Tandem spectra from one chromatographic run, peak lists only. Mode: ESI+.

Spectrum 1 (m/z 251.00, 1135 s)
# mz	rel_int (%)
70.877	2
87.009	2
87.051	2
94.069	2
98.984	76
105.146	3
107.902	3
111.915	2
116.994	3
118.109	3
134.871	2
136.965	3
141.997	3
174.992	100
178.947	3
193.801	3
199.083	3
204.128	3
204.213	22
205.773	2
223.974	3

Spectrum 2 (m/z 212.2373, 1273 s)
# mz	rel_int (%)
54.052	6
55.085	6
63.062	6
74.959	6
79.112	6
85.868	7
102.011	6
106.988	6
111.121	6
112.978	8
117.043	6
126.141	8
139.124	6
155.882	6
162.037	8
199.069	8
204.216	47
212.237	100

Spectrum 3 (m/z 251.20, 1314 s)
# mz	rel_int (%)
81.070	2
95.085	2
109.101	4
121.101	8
133.101	3
139.112	5
149.132	3
151.112	3
155.107	100
155.190	2
163.111	2
173.132	2
191.179	6
195.137	2
199.088	2
204.213	13
205.195	9
215.179	27
223.206	6
233.190	47

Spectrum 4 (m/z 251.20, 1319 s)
# mz	rel_int (%)
109.101	8
121.101	8
123.117	7
133.101	16
135.117	8
147.117	5
149.096	6
149.132	12
151.112	7
155.107	33
159.117	8
167.107	6
167.143	7
173.132	5
181.122	6
191.179	19
195.138	7
204.216	13
205.195	29
215.179	68
223.206	5
233.190	100

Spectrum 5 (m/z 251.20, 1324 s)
# mz	rel_int (%)
95.085	5
109.101	8
121.101	6
123.117	6
133.101	14
135.117	9
147.117	4
149.132	11
151.112	9
155.107	6
159.117	5
163.112	5
167.107	7
167.143	9
173.132	4
181.122	6
191.179	20
204.215	14
205.195	31
215.179	65
223.206	6
233.190	100

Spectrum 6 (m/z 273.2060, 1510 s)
# mz	rel_int (%)
121.101	3
139.112	5
149.096	4
185.117	9
203.127	32
217.143	55
259.190	100

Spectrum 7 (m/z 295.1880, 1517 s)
# mz	rel_int (%)
87.960	6
111.991	7
118.056	6
133.065	17
141.068	8
147.044	43
148.194	7
165.799	6
173.016	6
184.951	6
189.055	100
189.091	14
190.059	9
194.026	6
199.083	6
204.218	50
210.031	5
251.977	8
264.103	7
273.818	65
277.216	19
284.078	13

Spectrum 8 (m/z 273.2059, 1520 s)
# mz	rel_int (%)
121.101	2
139.112	4
149.096	3
167.106	2
185.117	8
203.127	28
204.218	2
217.143	53
259.190	100

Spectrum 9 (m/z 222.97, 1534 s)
# mz	rel_int (%)
98.984	11
125.000	13
160.977	100
178.987	3
199.089	3
204.133	2
204.218	13

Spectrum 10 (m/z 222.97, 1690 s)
# mz	rel_int (%)
74.033	2
98.984	11
122.101	2
125.000	13
136.942	2
160.977	100
199.070	3
204.126	3
204.211	16

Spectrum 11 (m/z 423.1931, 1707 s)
# mz	rel_int (%)
133.065	27
199.071	2
204.215	13
239.149	5
240.152	4
273.818	17
279.175	100
280.178	18
284.077	4
301.157	43
302.160	7
319.167	7
329.076	2
342.182	4

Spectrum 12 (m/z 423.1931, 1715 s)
# mz	rel_int (%)
133.065	22
199.079	4
204.131	5
204.216	24
239.149	7
240.153	4
251.960	4
271.111	4
271.902	4
272.243	6
272.291	7
273.054	5
273.818	9
279.175	100
280.178	22
284.078	6
301.157	42
302.161	5
319.167	9
329.092	4
377.326	5
405.265	4

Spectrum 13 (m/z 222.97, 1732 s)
# mz	rel_int (%)
75.922	2
82.087	2
98.984	9
102.104	2
106.029	2
107.935	2
125.000	12
160.977	100
164.845	2
178.988	3
198.194	2
199.045	2
199.074	3
204.131	4
204.216	16
221.276	2

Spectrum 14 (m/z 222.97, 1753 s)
# mz	rel_int (%)
52.953	2
53.020	3
56.987	3
66.917	2
72.991	2
84.077	2
98.984	15
106.007	2
114.912	2
125.000	12
136.821	2
160.977	100
167.093	3
178.987	4
181.062	3
197.810	2
199.046	2
199.089	5
204.133	5
204.217	21

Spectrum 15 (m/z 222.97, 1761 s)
# mz	rel_int (%)
59.931	3
66.061	2
66.952	2
74.106	3
74.968	2
76.030	2
79.919	3
95.860	2
98.984	10
125.000	12
125.162	3
130.100	2
160.976	100
170.094	3
198.039	2
204.218	21
207.959	3

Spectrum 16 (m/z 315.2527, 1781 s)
# mz	rel_int (%)
139.112	3
185.117	12
203.127	43
259.190	100

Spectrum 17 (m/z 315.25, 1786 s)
# mz	rel_int (%)
139.112	4
185.117	13
203.127	45
259.190	100

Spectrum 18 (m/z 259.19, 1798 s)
# mz	rel_int (%)
61.047	4
107.915	2
124.085	3
129.958	3
137.125	3
182.015	3
185.117	11
191.128	3
198.096	3
199.084	4
203.127	38
204.215	22
211.269	3
251.965	4
259.190	100

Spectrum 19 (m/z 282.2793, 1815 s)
# mz	rel_int (%)
66.975	5
70.071	5
72.924	5
84.114	5
140.967	5
187.932	5
188.774	5
198.185	6
199.087	6
204.129	7
204.213	42
212.240	5
224.932	5
225.112	8
225.794	5
247.242	87
248.244	11
251.969	10
252.786	5
265.252	100
266.255	13
273.818	56

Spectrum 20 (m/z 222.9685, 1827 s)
# mz	rel_int (%)
63.038	4
71.963	3
85.089	3
87.036	3
98.984	14
100.124	3
110.969	3
111.032	3
112.060	3
115.002	3
118.886	3
125.000	11
130.824	4
140.074	4
160.976	100
178.029	3
192.834	3
199.087	6
204.130	6
204.214	29
216.871	4
219.887	3

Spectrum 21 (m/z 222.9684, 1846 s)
# mz	rel_int (%)
52.022	4
60.034	4
92.043	4
94.978	4
98.984	10
116.953	5
125.000	11
133.944	4
143.031	4
160.976	100
178.987	5
197.777	4
204.125	6
204.211	35
206.156	5
219.121	5
220.944	5

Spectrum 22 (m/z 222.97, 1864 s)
# mz	rel_int (%)
53.022	4
63.085	4
73.985	5
73.993	4
75.905	4
85.945	5
89.880	5
96.952	4
98.984	11
102.131	5
109.089	4
125.000	11
160.976	100
178.985	5
199.089	5
199.892	5
204.127	8
204.212	37
208.946	5

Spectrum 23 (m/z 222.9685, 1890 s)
# mz	rel_int (%)
52.942	5
56.938	5
81.991	5
85.875	5
88.050	6
98.984	13
111.987	5
125.000	10
137.919	5
142.821	5
160.976	100
199.066	9
204.127	8
204.211	49
219.187	6

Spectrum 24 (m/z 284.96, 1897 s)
# mz	rel_int (%)
108.901	3
109.033	3
111.973	4
124.113	3
125.000	13
125.083	3
129.919	3
160.976	12
174.166	3
183.054	3
185.101	4
186.992	27
193.023	3
204.126	4
204.211	25
222.968	100
239.085	3
251.940	5
264.104	6
273.818	32

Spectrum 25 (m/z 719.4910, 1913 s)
# mz	rel_int (%)
199.055	5
199.081	5
199.122	6
204.129	7
204.214	36
264.104	8
273.260	5
273.818	48
278.061	5
284.078	7
329.092	7
374.900	5
424.366	6
444.823	5
447.931	6
463.250	100
464.255	18
466.817	6
631.433	7
634.495	5
645.024	10
719.488	23

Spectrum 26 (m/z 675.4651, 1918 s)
# mz	rel_int (%)
199.067	5
204.128	6
204.213	30
251.943	6
263.971	4
264.105	5
273.818	39
284.079	8
285.308	5
329.068	6
375.196	9
412.182	4
413.903	4
419.224	100
420.228	15
447.899	6
526.804	5
587.408	5
633.918	4
644.970	10
651.973	5
675.464	27

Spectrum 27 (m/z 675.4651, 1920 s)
# mz	rel_int (%)
194.166	2
204.127	3
204.211	17
251.953	3
273.818	22
284.078	4
329.074	3
334.932	3
345.905	2
375.198	3
410.373	2
419.224	56
420.227	11
432.107	3
437.112	3
547.861	3
591.048	3
604.026	2
644.756	3
644.988	5
651.988	3
675.463	100

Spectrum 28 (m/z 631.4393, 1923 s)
# mz	rel_int (%)
176.164	6
199.063	9
204.214	43
249.810	6
251.938	7
264.103	9
265.890	5
273.818	54
284.078	8
329.060	7
346.186	5
360.218	6
375.198	100
376.202	12
418.367	7
447.888	9
452.720	5
493.143	5
526.325	5
543.385	6
547.837	6
622.273	5

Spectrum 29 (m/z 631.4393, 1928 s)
# mz	rel_int (%)
199.062	6
204.128	8
204.213	46
251.937	8
267.214	6
271.832	7
272.007	8
272.027	8
272.290	17
272.316	13
272.766	8
273.818	13
284.078	9
327.743	7
329.063	12
375.198	100
376.203	10
447.894	8
448.013	6
517.179	6
520.571	6
543.381	7

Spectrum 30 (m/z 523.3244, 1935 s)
# mz	rel_int (%)
204.217	5
273.817	6
365.265	22
366.269	5
403.281	10
463.302	100
464.305	23

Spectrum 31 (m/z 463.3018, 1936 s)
# mz	rel_int (%)
204.214	12
264.104	2
273.818	15
284.078	2
381.299	10
403.281	100
404.284	23
447.886	2

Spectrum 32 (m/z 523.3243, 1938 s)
# mz	rel_int (%)
204.212	4
273.818	5
365.265	24
366.269	4
381.300	2
403.281	9
404.284	3
463.302	100
464.306	27

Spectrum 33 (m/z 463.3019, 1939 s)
# mz	rel_int (%)
199.075	2
204.130	2
204.208	5
204.216	11
251.955	2
264.105	3
265.715	2
273.818	17
284.077	3
305.243	2
329.083	3
381.299	10
382.304	3
402.929	2
403.281	100
404.284	22
447.921	3

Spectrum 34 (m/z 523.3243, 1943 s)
# mz	rel_int (%)
204.215	9
273.818	11
284.078	3
365.265	25
366.268	4
403.281	10
463.302	100
464.305	26

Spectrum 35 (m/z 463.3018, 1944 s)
# mz	rel_int (%)
157.979	4
199.069	6
204.133	7
204.208	10
204.218	30
204.234	6
204.242	4
217.147	4
232.852	5
251.947	6
264.104	5
265.708	5
268.874	4
273.818	39
329.074	6
350.722	4
381.297	9
382.446	4
403.281	100
404.284	22
417.491	4
447.906	7

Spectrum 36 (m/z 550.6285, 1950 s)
# mz	rel_int (%)
199.065	11
204.214	54
251.941	9
265.721	8
271.696	9
271.790	7
271.917	9
272.201	9
272.214	9
272.292	9
272.338	7
272.741	14
272.762	9
272.942	8
273.818	13
284.079	9
298.346	100
327.139	7
329.066	11
373.183	7
439.265	44
447.895	12

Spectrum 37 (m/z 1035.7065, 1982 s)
# mz	rel_int (%)
284.077	6
441.270	6
447.899	7
482.358	7
523.328	4
595.439	14
644.975	6
667.435	13
685.447	100
686.451	12
694.506	6
761.904	4
808.593	5
876.608	5
905.585	5
922.619	18
923.628	5
973.876	21
1000.656	7
1017.690	30
1018.676	39
1019.679	15

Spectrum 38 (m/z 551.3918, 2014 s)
# mz	rel_int (%)
204.214	3
215.016	3
273.818	4
327.140	25
328.144	3
439.265	100
440.269	19

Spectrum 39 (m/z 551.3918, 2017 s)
# mz	rel_int (%)
204.214	3
215.016	3
273.818	3
327.140	24
328.143	3
439.265	100
440.268	18

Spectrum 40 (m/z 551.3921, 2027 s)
# mz	rel_int (%)
204.216	2
215.016	2
273.818	3
327.140	25
328.144	4
439.265	100
440.268	23
441.271	2

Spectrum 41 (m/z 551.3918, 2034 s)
# mz	rel_int (%)
204.213	3
215.016	3
273.817	4
327.140	25
328.144	3
439.265	100
440.268	24
441.271	3

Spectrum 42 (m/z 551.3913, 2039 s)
# mz	rel_int (%)
204.212	4
215.015	3
273.817	6
327.140	20
328.143	3
439.265	100
440.268	23
441.270	3

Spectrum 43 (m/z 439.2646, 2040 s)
# mz	rel_int (%)
204.212	7
215.016	24
251.957	2
273.817	2
327.140	100
328.143	12

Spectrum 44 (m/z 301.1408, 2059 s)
# mz	rel_int (%)
93.098	2
126.049	2
171.005	24
179.030	2
189.016	100
193.180	2
199.072	2
204.127	4
204.212	16
251.952	3
264.105	2
272.193	2
273.158	2
273.819	19
284.078	3

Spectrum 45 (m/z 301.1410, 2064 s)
# mz	rel_int (%)
145.071	2
171.005	27
189.016	100
199.075	4
204.131	5
204.216	17
206.100	2
251.955	3
265.735	2
273.819	21
284.080	4
297.735	2
301.141	3

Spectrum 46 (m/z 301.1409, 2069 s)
# mz	rel_int (%)
73.982	2
89.977	2
155.905	2
170.938	2
171.005	27
189.016	100
199.067	3
204.128	4
204.212	18
232.278	2
251.943	4
270.864	2
271.712	2
272.200	2
272.208	3
272.226	3
272.267	3
272.305	4
273.051	4
273.818	5
284.078	4

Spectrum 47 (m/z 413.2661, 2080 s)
# mz	rel_int (%)
104.981	2
107.937	2
128.130	2
129.845	3
156.949	3
189.016	6
192.113	2
199.067	3
204.128	3
204.213	20
251.943	4
264.105	3
273.819	24
284.078	3
301.141	100
302.145	17
329.067	3
331.669	2
341.863	3
342.168	6
368.208	3
410.699	3

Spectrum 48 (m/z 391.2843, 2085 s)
# mz	rel_int (%)
104.887	4
114.974	5
147.058	4
149.023	100
167.034	31
177.188	5
195.999	5
204.132	6
204.216	36
270.838	5
271.857	6
271.951	8
272.071	6
272.290	7
272.715	6
272.763	5
273.818	14
279.158	31
283.835	5
284.077	8
329.078	6
382.002	5

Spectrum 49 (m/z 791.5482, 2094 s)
# mz	rel_int (%)
251.941	5
264.103	6
273.818	44
284.078	8
309.262	6
329.067	8
368.305	5
421.142	5
429.662	6
447.894	8
448.096	4
463.251	8
507.275	100
508.279	22
525.405	5
593.590	5
616.839	5
687.058	5
702.557	5
706.614	5
733.661	5
791.546	47

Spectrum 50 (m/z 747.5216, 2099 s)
# mz	rel_int (%)
199.062	5
204.132	6
204.218	29
210.124	4
251.936	6
264.104	5
273.818	42
284.078	6
329.060	6
369.017	5
419.225	11
428.324	5
451.510	5
463.250	100
464.253	17
547.871	4
644.956	10
652.009	4
659.470	8
704.510	4
736.841	5
747.521	35

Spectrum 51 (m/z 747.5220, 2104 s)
# mz	rel_int (%)
204.128	4
204.213	22
229.139	3
251.941	3
273.818	29
284.078	4
294.758	4
302.272	3
329.064	4
419.225	7
446.771	4
447.895	5
463.250	100
464.253	21
477.291	3
529.038	4
569.798	3
580.629	3
644.962	7
645.042	4
651.933	3
747.520	35

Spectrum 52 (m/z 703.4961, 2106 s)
# mz	rel_int (%)
199.067	5
204.131	6
204.216	26
264.104	5
273.818	35
284.077	7
290.360	4
329.067	6
341.117	4
375.198	8
401.423	4
409.843	4
419.224	100
420.227	13
447.899	6
490.596	4
553.990	4
566.821	4
615.443	5
644.977	8
697.583	4
703.493	31

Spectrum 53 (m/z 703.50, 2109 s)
# mz	rel_int (%)
199.071	5
204.129	4
204.215	23
271.976	4
272.021	4
272.121	4
272.158	3
272.295	5
272.312	5
272.332	4
273.819	5
284.078	5
300.043	4
302.273	4
329.077	8
329.114	4
375.198	6
419.223	100
420.227	17
615.441	8
644.986	8
703.493	28

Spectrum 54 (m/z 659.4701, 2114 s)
# mz	rel_int (%)
193.880	3
199.080	5
204.133	6
204.217	25
230.200	3
251.961	6
264.103	5
273.818	35
284.077	7
329.093	5
349.182	5
375.198	100
376.202	14
398.041	4
426.974	4
447.929	5
502.250	4
571.414	8
644.843	4
645.021	6
652.036	5
659.468	17

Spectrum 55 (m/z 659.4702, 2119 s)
# mz	rel_int (%)
183.995	5
195.940	5
204.216	40
221.028	4
246.110	5
263.753	6
264.104	7
273.818	52
284.077	10
302.284	7
375.198	100
376.202	14
440.293	6
447.913	6
488.734	5
491.840	5
549.757	5
571.419	10
583.448	6
597.116	6
644.999	10
659.466	20

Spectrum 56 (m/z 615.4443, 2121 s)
# mz	rel_int (%)
184.986	5
196.835	5
204.134	9
204.219	38
216.827	5
242.280	5
245.215	5
251.955	5
257.824	5
264.105	7
265.195	6
273.818	46
284.078	8
329.087	8
331.172	100
332.175	10
337.376	5
364.408	5
421.253	5
468.114	5
480.057	5
615.443	6

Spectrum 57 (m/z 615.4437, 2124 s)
# mz	rel_int (%)
199.084	8
199.125	6
204.218	46
213.227	5
242.083	5
253.013	5
260.900	5
264.104	7
273.818	54
282.960	6
284.078	11
287.147	8
329.098	8
331.172	100
332.174	14
375.092	6
392.460	5
447.939	9
513.715	7
537.371	6
562.412	6
615.446	8

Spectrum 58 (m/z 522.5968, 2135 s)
# mz	rel_int (%)
164.996	4
204.135	5
204.220	27
251.959	4
265.009	4
270.315	84
271.318	11
271.784	5
272.109	5
272.242	4
272.293	5
272.324	6
273.818	9
284.077	7
298.346	100
299.349	14
365.267	4
373.203	5
377.758	4
447.924	6
463.302	15
505.408	15

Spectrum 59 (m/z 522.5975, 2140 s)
# mz	rel_int (%)
137.046	4
140.838	4
153.183	4
199.080	5
204.219	33
206.244	4
209.781	4
251.959	5
264.104	6
265.749	4
270.314	76
271.319	6
273.817	43
284.077	8
298.346	100
299.348	20
329.090	7
352.131	6
373.244	4
435.166	4
447.926	6
463.301	15

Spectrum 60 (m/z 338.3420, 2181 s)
# mz	rel_int (%)
110.940	5
137.049	4
173.816	5
175.061	4
176.839	5
183.797	4
185.959	4
199.066	6
204.134	5
204.218	38
226.215	5
251.944	7
256.262	7
273.817	47
284.077	10
291.847	5
303.304	63
304.306	10
321.314	100
322.317	18
324.699	5
329.069	9

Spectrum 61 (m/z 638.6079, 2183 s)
# mz	rel_int (%)
204.216	30
205.258	4
273.818	41
274.956	5
277.311	4
283.262	79
284.078	7
284.266	9
293.850	4
311.294	100
312.297	13
314.113	4
329.073	5
329.156	4
374.973	4
524.915	5
529.050	5
540.328	4
553.897	4

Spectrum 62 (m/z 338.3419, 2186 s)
# mz	rel_int (%)
135.116	3
170.153	3
177.163	3
184.169	3
199.066	3
204.130	3
204.215	14
212.200	4
219.210	3
223.207	2
226.216	4
240.232	3
254.247	5
264.102	3
268.263	6
273.818	12
282.279	4
284.079	4
303.304	67
304.307	7
321.314	100
322.318	9

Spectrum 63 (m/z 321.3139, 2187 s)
# mz	rel_int (%)
137.020	7
145.933	6
199.057	8
203.849	6
204.136	7
204.211	21
204.219	37
241.817	6
251.930	11
271.799	7
271.951	6
272.014	7
272.079	7
272.121	7
272.168	6
272.334	14
273.052	9
273.818	14
284.077	15
303.303	100
308.173	6
310.920	6

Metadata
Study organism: Bacteria
MS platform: LTQ Orbitrap
Study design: Spore-forming bacteria isolated from marine sediments were fermented and their ethyl acetate extracts profiled by LC-HRMS/MS. Molecular networking was used to compare secondary metabolite production between isolation locations and strains, with medium blanks as controls.
Material: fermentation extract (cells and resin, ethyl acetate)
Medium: ISP-2 broth with sea salt
Strain: isolate KP088
Method: LTQ Orbitrap positive mode
Study: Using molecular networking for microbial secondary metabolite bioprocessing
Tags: Actinomycetes, Bacillus
